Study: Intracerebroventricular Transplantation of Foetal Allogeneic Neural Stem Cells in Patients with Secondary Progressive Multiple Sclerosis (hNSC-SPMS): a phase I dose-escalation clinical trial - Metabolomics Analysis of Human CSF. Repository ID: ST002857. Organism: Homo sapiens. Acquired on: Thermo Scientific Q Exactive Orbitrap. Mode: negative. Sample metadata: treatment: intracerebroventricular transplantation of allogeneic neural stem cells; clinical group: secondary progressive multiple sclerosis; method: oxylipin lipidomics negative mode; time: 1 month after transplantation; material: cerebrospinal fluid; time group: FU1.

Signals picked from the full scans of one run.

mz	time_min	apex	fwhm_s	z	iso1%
197.1178	2.25	2.4e4	73	-	-
164.9303	2.25	2.2e4	64	-	-
223.3763	2.25	1.0e5	3	-	-
222.6830	2.25	7.4e4	1	-	-
153.0912	2.25	4.2e4	18	-	-
127.0389	2.25	3.8e4	107	-	-
330.9267	2.25	3.1e4	2	-	-
287.1508	2.25	2.8e4	32	-	-
104.9525	2.25	2.1e4	60	-	-
277.0158	2.26	2.4e5	3	-	-
535.9970	2.26	2.3e5	2	1	46
226.0065	2.26	2.0e5	2	-	-
329.9274	2.26	2.0e5	3	-	-
339.9560	2.26	1.9e5	3	-	-
242.0377	2.26	1.8e5	3	-	-
243.0357	2.26	1.6e5	3	-	-
287.0447	2.26	1.5e5	3	-	-
121.0283	2.26	1.3e5	177	-	-
227.0042	2.26	1.2e5	3	-	-
279.0129	2.26	1.1e5	3	-	-
343.9621	2.26	1.0e5	3	-	-
485.9778	2.26	9.2e4	3	1	31
331.9243	2.26	8.6e4	3	-	-
291.0162	2.26	8.0e4	2	-	-
235.9444	2.26	7.1e4	59	-	-
311.0029	2.26	7.0e4	3	-	-
296.9590	2.26	6.9e4	3	-	-
309.0142	2.26	5.7e4	2	-	-
365.9039	2.26	5.2e4	3	-	-
459.9992	2.26	5.0e4	2	1	39
507.9596	2.26	4.8e4	2	-	-
340.9652	2.26	4.7e4	3	-	-
285.0036	2.26	4.5e4	3	-	-
324.9917	2.26	4.3e4	1	-	-
331.0712	2.26	4.3e4	2	-	-
145.9298	2.26	3.8e4	14	-	-
298.9544	2.26	3.5e4	2	-	-
137.0234	2.26	3.4e4	102	-	-
333.9336	2.26	3.3e4	2	-	-
297.9564	2.26	3.2e4	2	-	-
271.2282	2.26	3.2e4	110	-	-
273.1353	2.26	3.2e4	66	-	-
340.9547	2.26	3.2e4	3	-	-
367.9011	2.26	3.0e4	3	-	-
185.0422	2.26	3.0e4	71	-	-
342.9641	2.26	2.9e4	2	-	-
315.1452	2.26	2.7e4	20	-	-
283.0864	2.26	2.6e4	2	-	-
114.0741	2.26	2.4e4	21	-	-
167.0705	2.26	2.2e4	24	-	-
389.9387	2.26	2.2e4	2	-	-
493.0697	2.26	2.0e4	70	-	-
501.0872	2.26	2.0e4	79	-	-
207.9308	2.27	4.9e4	52	-	-
331.0091	2.27	4.2e4	3	-	-
299.1502	2.27	3.4e4	25	-	-
333.9633	2.27	3.0e4	35	-	-
278.0144	2.27	2.9e4	2	-	-
335.9611	2.27	2.8e4	5	-	-
329.1610	2.27	2.8e4	24	-	-
204.9661	2.27	2.7e4	91	-	-
263.0087	2.27	2.4e4	52	-	-
374.0453	2.27	2.3e4	7	-	-
143.0339	2.27	2.2e4	25	-	-
281.1393	2.27	2.2e4	15	-	-
183.1020	2.27	4.1e4	39	-	-
239.0902	2.27	3.4e4	17	-	-
200.8805	2.28	2.2e4	70	-	-
222.6785	2.28	4.8e4	4	-	-
232.9884	2.28	2.6e4	72	-	-
313.1661	2.28	2.2e4	36	-	-
232.9978	2.29	5.2e4	138	-	-
170.8325	2.29	2.0e4	3	-	-
573.1094	2.30	3.7e4	99	-	-
210.9499	2.30	2.1e4	66	-	-
145.9662	2.30	2.0e4	63	-	-
154.9952	2.30	2.5e4	70	-	-
187.9411	2.30	2.3e4	85	-	-
301.1662	2.30	2.1e4	22	-	-
171.1019	2.31	2.3e5	23	1	11
213.0768	2.31	2.5e4	28	-	-
199.0219	2.31	2.3e4	58	-	-
179.9356	2.32	2.5e4	67	-	-
365.0198	2.32	2.3e4	2	-	-
351.1305	2.32	5.7e4	3	-	-
323.0543	2.32	4.8e4	3	-	-
329.0736	2.32	4.0e4	3	-	-
385.9636	2.32	3.8e4	4	-	-
363.0239	2.32	3.6e4	3	-	-
315.0843	2.32	3.2e4	2	-	-
395.9921	2.32	3.2e4	2	-	-
243.0879	2.32	3.1e4	4	-	-
283.1555	2.32	3.0e4	14	-	-
316.9482	2.32	2.4e4	80	-	-
297.0752	2.33	3.2e5	3	1	10
364.0216	2.33	8.3e4	3	-	-
150.9877	2.33	8.1e4	3	-	-
506.0370	2.33	7.8e4	3	1	34
406.0210	2.33	7.7e4	3	1	23
145.0860	2.33	6.7e4	84	-	-
